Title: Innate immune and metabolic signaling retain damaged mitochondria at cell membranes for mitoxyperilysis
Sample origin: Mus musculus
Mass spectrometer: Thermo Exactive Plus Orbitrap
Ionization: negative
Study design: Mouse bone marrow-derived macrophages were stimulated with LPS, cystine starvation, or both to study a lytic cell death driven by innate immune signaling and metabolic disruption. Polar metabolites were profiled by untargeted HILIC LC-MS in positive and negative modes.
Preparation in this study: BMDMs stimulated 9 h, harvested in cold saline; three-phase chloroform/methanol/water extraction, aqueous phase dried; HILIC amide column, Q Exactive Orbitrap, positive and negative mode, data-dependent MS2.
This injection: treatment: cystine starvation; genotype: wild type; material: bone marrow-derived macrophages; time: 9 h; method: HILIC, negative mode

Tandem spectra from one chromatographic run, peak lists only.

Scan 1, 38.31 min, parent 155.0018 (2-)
55.5733=17;59.0131=28;72.9927=40;79.0478=18;83.0074=19;86.7067=26;90.0912=20;91.6334=40;102.0040=19;113.0610=44;113.5861=21;114.3964=23;126.5581=21;172.9582=100

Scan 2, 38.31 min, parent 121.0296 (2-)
52.4963=1;58.9305=1;78.5282=1;90.2431=1;93.0346=2;101.2266=1;104.0289=1;107.3126=1;121.0296=100;128.3600=1;128.7657=1

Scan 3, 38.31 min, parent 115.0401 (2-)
59.0133=19;71.0134=21;71.0498=100;73.0292=5;97.0295=15;115.0401=58

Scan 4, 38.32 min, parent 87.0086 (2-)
51.8988=10;56.5629=15;56.8435=12;58.9681=14;60.8716=12;63.4409=12;79.4232=12;87.0086=100;88.5344=14;89.9551=12

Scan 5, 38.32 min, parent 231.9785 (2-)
59.0133=100;187.9887=9

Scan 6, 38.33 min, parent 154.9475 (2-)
51.4668=2;51.6970=1;54.1535=1;62.4550=2;73.6036=2;79.2997=2;82.2933=2;84.9109=2;87.1985=1;91.2090=2;91.6325=2;111.0816=2;111.1331=2;113.0607=3;113.4284=2;115.7278=2;128.7874=2;131.4574=2;137.0608=2;142.2962=2;154.9475=100;172.9579=8

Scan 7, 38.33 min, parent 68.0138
50.0030=61;65.9980=4;68.0138=100

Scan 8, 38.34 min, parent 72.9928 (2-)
52.5257=1;54.3532=1;61.8882=1;65.5374=1;67.9132=1;68.4127=1;69.6980=1;70.6122=1;72.9928=100;77.4149=1;88.3226=1

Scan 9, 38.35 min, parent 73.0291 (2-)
50.3746=1;55.6576=1;55.7634=1;55.8899=1;56.9909=1;60.4591=1;68.4037=1;73.0291=100;80.8487=1;80.8889=1;83.9690=1;84.5286=1

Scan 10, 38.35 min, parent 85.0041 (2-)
50.2186=1;52.7281=1;57.0050=2;57.9928=7;61.8564=1;62.4732=2;64.0992=2;67.6869=1;74.4254=1;74.8254=1;75.8655=1;85.0042=100;89.2458=2;101.5834=2

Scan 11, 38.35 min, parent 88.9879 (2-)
51.0387=5;54.9835=6;55.3655=5;59.0133=100;59.1383=5;60.9926=57;63.6840=5;64.7223=6;74.3871=5;81.4589=6;82.1244=6;88.9878=49;90.9723=6;107.1688=6;108.6211=6

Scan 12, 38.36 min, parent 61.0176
60.9881=10;60.9926=5;61.0176=100

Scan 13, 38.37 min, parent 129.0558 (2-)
50.2183=5;50.7927=5;52.4652=5;53.6702=4;57.0339=37;59.0133=81;71.0134=5;73.0290=7;74.7705=5;83.0500=27;85.0293=33;85.0657=34;85.6811=5;95.3759=6;106.9707=5;111.0452=29;129.0558=100;141.5345=6

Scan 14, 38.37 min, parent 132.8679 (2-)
59.0133=5;71.0134=42;72.9928=12;89.0243=8;115.0037=100;132.8680=49

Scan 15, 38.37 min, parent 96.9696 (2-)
78.9588=100;96.9696=21

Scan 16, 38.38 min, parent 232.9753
59.0133=100;188.9857=6

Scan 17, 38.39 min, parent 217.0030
59.0133=100;174.9926=44;217.0032=7

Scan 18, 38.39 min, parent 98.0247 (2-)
55.1122=1;59.5589=1;65.1498=1;68.7494=1;75.9206=1;76.8288=1;79.7183=1;84.3702=1;86.9310=1;98.0247=100;101.9829=1

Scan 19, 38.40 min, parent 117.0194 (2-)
73.0291=100;99.0088=9;117.0194=23

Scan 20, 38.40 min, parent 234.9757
59.0133=100;131.9728=10;175.9626=8

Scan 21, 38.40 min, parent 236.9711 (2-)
59.0133=100;133.9683=9;177.9581=7;194.9816=14

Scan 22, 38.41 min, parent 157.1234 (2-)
50.1166=1;50.9721=1;52.6674=1;52.8214=1;56.5202=2;57.6763=1;59.0132=4;71.3792=1;75.0084=4;78.9370=2;80.7104=1;93.9276=1;97.0658=7;102.9463=2;113.0607=3;113.0972=3;123.4521=2;123.9033=1;138.3847=2;139.0765=8;157.1235=100

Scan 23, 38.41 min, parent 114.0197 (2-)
52.0186=6;72.0087=17;72.9927=10;96.0091=100;99.9539=4;102.0663=4;114.0196=33

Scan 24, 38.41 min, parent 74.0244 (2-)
52.9521=4;54.4289=4;56.9876=4;57.9929=65;58.0054=11;61.3829=4;63.2260=4;64.0583=4;65.0022=4;66.7318=4;70.0711=4;74.0244=100;84.4908=5;88.3289=4;92.6208=5

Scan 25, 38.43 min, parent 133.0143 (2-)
71.0135=38;72.9927=10;89.0243=7;115.0037=100;133.0143=46

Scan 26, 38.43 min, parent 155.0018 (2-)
56.5023=55;59.0132=96;62.1573=66;64.7038=51;65.8056=58;66.0499=67;72.9927=80;85.2827=67;91.6339=100;95.0501=78;108.9957=59;111.0818=80;111.8833=56;113.0608=75;124.7916=68;135.2897=58;152.1048=71;171.4118=64;172.9577=94

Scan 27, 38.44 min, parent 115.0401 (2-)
59.0132=13;71.0134=20;71.0498=100;75.0084=4;97.0295=12;115.0401=58

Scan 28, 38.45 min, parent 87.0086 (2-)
50.4411=10;53.4014=11;59.1062=12;65.1335=15;80.4614=13;87.0086=100;89.1353=14

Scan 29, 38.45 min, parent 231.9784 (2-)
59.0133=100;187.9888=9

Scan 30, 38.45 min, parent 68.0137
50.0030=61;68.0137=100
